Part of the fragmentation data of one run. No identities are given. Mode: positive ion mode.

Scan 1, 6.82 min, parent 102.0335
79.0141 (16), 83.9118 (10), 88.0228 (49), 97.0295 (100)

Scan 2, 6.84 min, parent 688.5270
133.0888 (60), 135.0780 (38), 191.1206 (38), 253.8426 (38), 268.9762 (52), 332.9015 (33), 372.8846 (56), 389.3267 (54), 454.7337 (48), 489.8202 (54), 497.0755 (29), 503.3043 (41), 508.1951 (41), 511.2156 (52), 512.6594 (40), 529.9244 (45), 548.8110 (38), 549.1324 (38), 573.7757 (33), 574.1234 (39), 610.6661 (35), 643.8090 (33), 652.2500 (29), 666.6098 (37), 673.4897 (31), 678.2599 (27), 685.2360 (29), 688.5286 (100)

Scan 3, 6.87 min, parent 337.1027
140.0653 (48), 151.1017 (59), 158.9723 (5), 241.1495 (37), 295.0452 (39), 310.0578 (48), 317.2115 (36), 319.2797 (57), 322.3411 (12), 337.0984 (100)

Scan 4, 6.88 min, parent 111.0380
79.0177 (60), 86.9417 (41), 90.5276 (47), 98.5098 (100), 99.2986 (12), 99.5007 (41), 99.5325 (100), 101.6479 (28), 108.5145 (50), 109.5128 (38)

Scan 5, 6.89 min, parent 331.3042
80.9502 (40), 86.1003 (46), 90.9783 (35), 113.0758 (23), 125.0390 (35), 149.0619 (100), 194.9877 (42), 215.2005 (38), 220.1306 (44), 234.9663 (54), 250.1726 (31), 282.1958 (31), 291.9701 (27), 293.1806 (27), 294.7109 (20), 295.2025 (24), 311.8880 (5), 313.2868 (30), 314.3010 (31), 316.0374 (5), 329.1908 (33), 331.3005 (37)

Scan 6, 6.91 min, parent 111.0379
88.0201 (78), 92.9840 (66), 107.0080 (88), 108.8917 (27), 109.0141 (100), 111.0367 (85)

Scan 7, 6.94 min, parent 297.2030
99.0393 (86), 126.8684 (9), 155.8995 (62), 193.1240 (52), 195.1237 (31), 236.2082 (92), 279.2348 (100), 280.9882 (86), 297.1994 (68)

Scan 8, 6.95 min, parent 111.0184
87.0029 (49), 88.0252 (100), 94.0644 (25), 99.0135 (35), 100.0309 (58), 105.0124 (45), 106.0109 (42)

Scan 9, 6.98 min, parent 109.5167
87.0050 (72), 98.0112 (100), 100.1025 (85), 106.0784 (22)

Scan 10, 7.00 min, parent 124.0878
86.9917 (57), 90.0156 (53), 91.0275 (38), 97.0276 (52), 100.0326 (62), 105.9555 (38), 124.0883 (100)

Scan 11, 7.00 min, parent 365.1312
140.0653 (88), 226.9574 (100), 327.1306 (85), 329.2626 (36), 347.3085 (54), 349.2599 (98), 363.1980 (80)

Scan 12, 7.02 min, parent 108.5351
87.0028 (100), 91.9688 (69), 98.0092 (19), 99.0313 (28)

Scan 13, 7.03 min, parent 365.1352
80.9484 (40), 140.1100 (30), 158.9598 (41), 220.9660 (35), 228.1240 (16), 229.9170 (38), 250.9183 (27), 251.9837 (37), 297.1285 (35), 298.8477 (37), 298.9646 (41), 307.1594 (47), 361.3366 (32), 363.2512 (17), 365.1315 (100)

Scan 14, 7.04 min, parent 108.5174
97.0237 (15), 97.5138 (45), 98.5156 (74), 99.5106 (39), 99.5295 (49), 108.5185 (100)

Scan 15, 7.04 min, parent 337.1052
96.9336 (51), 107.0675 (43), 147.0676 (5), 172.8763 (46), 212.2070 (26), 243.8644 (34), 251.8827 (47), 256.8190 (21), 267.0821 (46), 299.2257 (37), 319.2932 (40), 320.7726 (44), 337.1068 (100)

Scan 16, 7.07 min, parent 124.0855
97.0471 (67), 99.0965 (13), 100.0268 (56), 124.0849 (100)

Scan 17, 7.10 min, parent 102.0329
84.9585 (53), 88.0225 (85), 89.1238 (18), 97.0295 (100)

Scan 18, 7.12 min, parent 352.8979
108.0716 (7), 151.0919 (54), 216.9185 (54), 227.9528 (50), 235.9393 (48), 287.1091 (38), 313.2972 (54), 325.2709 (70), 331.3023 (100), 349.3344 (61), 351.1983 (16)

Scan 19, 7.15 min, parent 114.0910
112.7822 (8), 113.9972 (13), 114.0903 (100), 114.1480 (10)

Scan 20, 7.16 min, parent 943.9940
215.9681 (19), 226.9486 (17), 301.2031 (18), 384.8448 (19), 425.9091 (14), 429.8402 (25), 476.8624 (13), 512.9659 (14), 560.6759 (29), 594.7933 (26), 604.8666 (16), 647.3149 (23), 667.9146 (15), 703.3810 (21), 720.7322 (14), 765.8245 (16), 787.8148 (19), 808.9172 (17), 842.6368 (18), 847.8268 (15), 850.7002 (14), 877.8987 (17), 881.6135 (13), 886.5726 (23), 907.7819 (19), 914.4185 (21), 925.8455 (13), 943.9824 (100)

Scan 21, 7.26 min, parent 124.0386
74.9728 (100), 120.9188 (7)

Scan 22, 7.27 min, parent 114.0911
82.5336 (5), 100.9176 (17), 114.0881 (100)

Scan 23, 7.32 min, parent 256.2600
120.9886 (74), 131.8604 (33), 183.1799 (30), 232.9865 (60), 239.1481 (74), 256.2618 (100)

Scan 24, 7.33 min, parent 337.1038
200.8773 (26), 208.8955 (31), 220.1627 (4), 247.8478 (30), 285.7295 (25), 292.8773 (26), 296.2824 (15), 303.2936 (30), 306.9675 (26), 317.9765 (20), 318.2637 (21), 319.2823 (38), 320.3026 (28), 321.3138 (20), 337.1030 (100)

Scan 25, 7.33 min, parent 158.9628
90.9744 (100), 97.0628 (22), 104.9633 (25), 117.0396 (35), 117.9575 (36), 140.9488 (30)

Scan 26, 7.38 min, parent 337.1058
163.9561 (71), 164.0503 (6), 187.1130 (48), 263.0721 (27), 321.3142 (40), 337.1028 (100)

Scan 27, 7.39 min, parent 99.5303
79.5150 (49), 81.7732 (36), 88.4159 (14), 99.5284 (100)

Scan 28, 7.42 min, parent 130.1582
97.0091 (87), 97.9521 (43), 100.0089 (68), 106.0174 (86), 111.0212 (70), 115.9582 (47), 130.1545 (100)

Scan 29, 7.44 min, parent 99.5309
79.0176 (23), 90.5294 (32), 97.0283 (100), 97.5335 (47)

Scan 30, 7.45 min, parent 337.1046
125.0345 (50), 134.9972 (48), 158.9648 (39), 165.9373 (6), 184.8979 (34), 194.0753 (39), 208.9244 (47), 210.9377 (43), 224.1362 (100), 241.7673 (6), 249.8927 (27), 320.8902 (32)

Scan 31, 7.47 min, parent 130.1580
111.0173 (100), 120.0219 (96)

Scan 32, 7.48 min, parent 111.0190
87.0008 (46), 88.0237 (48), 93.9621 (23), 97.0275 (59), 99.0133 (50), 100.0128 (41), 100.0327 (41), 101.0103 (39), 106.0121 (84), 109.0180 (100), 109.1260 (15)

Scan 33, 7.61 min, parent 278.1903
80.9520 (66), 90.9782 (43), 113.0588 (33), 117.0633 (40), 140.8994 (34), 149.0228 (100), 152.1199 (76), 162.9039 (38), 180.1096 (35), 218.1059 (52), 233.1323 (12)

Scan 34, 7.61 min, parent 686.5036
117.0956 (59), 218.0795 (55), 218.9228 (100), 220.9334 (67), 226.9515 (64), 264.9552 (62), 346.8235 (56), 389.8251 (64), 413.9165 (80), 425.8597 (72), 440.7854 (61), 458.3059 (50), 459.2725 (44), 463.2859 (55), 489.3541 (77), 491.7669 (58), 500.7878 (69), 517.9348 (59), 554.4747 (86), 560.8451 (53), 616.8151 (83), 619.6374 (42), 649.7040 (64), 654.7657 (88), 669.5182 (53), 671.4846 (59), 682.5692 (66), 683.6707 (72)

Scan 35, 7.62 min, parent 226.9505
90.9753 (100), 111.0890 (45), 143.9503 (55), 158.9647 (57), 174.9106 (71), 221.1462 (52)

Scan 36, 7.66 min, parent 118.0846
83.9411 (3), 118.0854 (100)

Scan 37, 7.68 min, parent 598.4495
117.0914 (27), 127.1440 (27), 315.2886 (44), 321.3072 (39), 335.2236 (26), 341.8107 (34), 373.8030 (26), 413.3589 (24), 416.8015 (21), 420.8862 (23), 424.8391 (14), 427.4080 (18), 438.0729 (22), 460.9956 (34), 477.8137 (28), 482.8240 (24), 482.8677 (22), 496.8101 (34), 509.4063 (26), 511.6927 (26), 547.7689 (17), 553.4084 (27), 572.8386 (25), 581.4157 (18), 581.4592 (24), 582.4564 (34), 583.4451 (26), 598.4552 (100)

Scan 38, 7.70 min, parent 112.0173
79.0194 (78), 100.0100 (100), 104.9491 (46), 112.0171 (78)

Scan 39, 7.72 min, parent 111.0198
97.0256 (74), 98.0032 (82), 99.9374 (45), 100.0112 (100), 106.0116 (95), 107.0120 (94), 109.0160 (100)

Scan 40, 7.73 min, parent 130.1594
99.5135 (42), 108.5191 (100), 108.5350 (20), 117.2440 (4), 117.5197 (40), 119.4151 (17), 130.1601 (78)

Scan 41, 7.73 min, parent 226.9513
83.0853 (26), 90.9555 (29), 90.9740 (100), 90.9877 (33), 97.0628 (35), 117.9749 (32), 126.0792 (28), 158.9648 (27), 179.9816 (23), 184.9898 (14), 187.0341 (20)

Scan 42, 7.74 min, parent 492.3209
123.0396 (45), 162.9038 (30), 184.8912 (32), 211.9725 (33), 251.0458 (89), 252.0479 (94), 253.0481 (47), 253.8773 (44), 306.8387 (46), 307.1135 (55), 308.1110 (32), 321.7666 (26), 322.8766 (42), 325.1165 (39), 330.7829 (35), 363.1732 (100), 364.1629 (83), 365.1212 (36), 377.8259 (35), 419.2191 (70), 423.0785 (48), 424.8140 (31), 426.7912 (30), 449.0371 (32), 450.3946 (40), 474.3647 (25), 475.2902 (84), 476.2943 (39)

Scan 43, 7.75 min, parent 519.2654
90.9706 (86), 111.1183 (52), 147.0965 (51), 185.8885 (78), 222.9086 (40), 223.9337 (9), 244.9396 (97), 268.9468 (68), 318.8883 (51), 350.1781 (78), 360.0263 (75), 370.8719 (23), 381.8125 (23), 383.8195 (62), 388.8482 (92), 418.2389 (83), 425.2894 (40), 425.8800 (54), 453.2553 (100), 470.7563 (65), 475.7816 (46), 516.3522 (62), 517.2968 (68), 517.3737 (48)

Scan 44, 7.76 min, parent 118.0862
116.9944 (5), 118.0858 (100)

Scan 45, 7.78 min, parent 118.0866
104.5158 (3), 118.0858 (100)

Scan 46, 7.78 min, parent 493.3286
117.0891 (38), 156.9475 (39), 221.9332 (34), 226.9454 (34), 242.8418 (26), 251.0441 (75), 251.0635 (50), 252.0499 (26), 253.0862 (29), 266.0240 (34), 307.1089 (100), 309.2777 (37), 359.8604 (26), 362.2969 (27), 363.1730 (78), 364.1683 (66), 377.9265 (31), 380.8266 (36), 381.8126 (32), 416.8457 (24), 419.2334 (51), 420.2334 (55), 421.2325 (29), 475.2911 (49), 476.2892 (44), 476.3456 (34), 476.3933 (36), 477.3310 (39)

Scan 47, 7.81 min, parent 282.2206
82.9386 (12), 105.0693 (3), 118.9658 (7), 124.1114 (7), 134.0932 (6), 141.0929 (10), 149.8555 (1), 150.0210 (10), 152.0953 (10), 210.1336 (9), 211.1303 (8), 220.9510 (3), 239.8546 (2), 241.8476 (7), 258.0756 (7), 265.2561 (11), 266.8514 (5), 282.2223 (100)

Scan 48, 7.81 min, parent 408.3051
130.8693 (64), 133.0842 (57), 156.1476 (45), 164.1011 (24), 178.1197 (32), 192.1332 (34), 207.1294 (35), 221.1698 (74), 226.9424 (26), 236.1575 (94), 241.2297 (24), 250.1782 (65), 250.8614 (31), 251.9552 (15), 266.1765 (100), 278.9788 (40), 366.8059 (25), 391.4043 (45), 408.3082 (45)

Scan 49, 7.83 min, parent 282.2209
85.0977 (11), 90.0872 (2), 90.9762 (19), 93.0681 (29), 134.0976 (18), 148.0381 (22), 163.1447 (17), 163.9634 (2), 216.9151 (26), 224.1417 (22), 262.8556 (14), 282.2199 (100)

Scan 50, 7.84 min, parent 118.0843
117.2567 (36), 118.0502 (29), 118.0860 (100), 118.1107 (43), 118.4545 (12)

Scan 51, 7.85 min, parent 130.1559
84.0447 (42), 99.9094 (13), 99.9670 (22), 108.9889 (12), 111.0217 (43), 120.0218 (50), 130.1578 (100)

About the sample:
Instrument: maXis
Run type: blank
Method: C18 positive ESI, maXis Q-TOF
Study: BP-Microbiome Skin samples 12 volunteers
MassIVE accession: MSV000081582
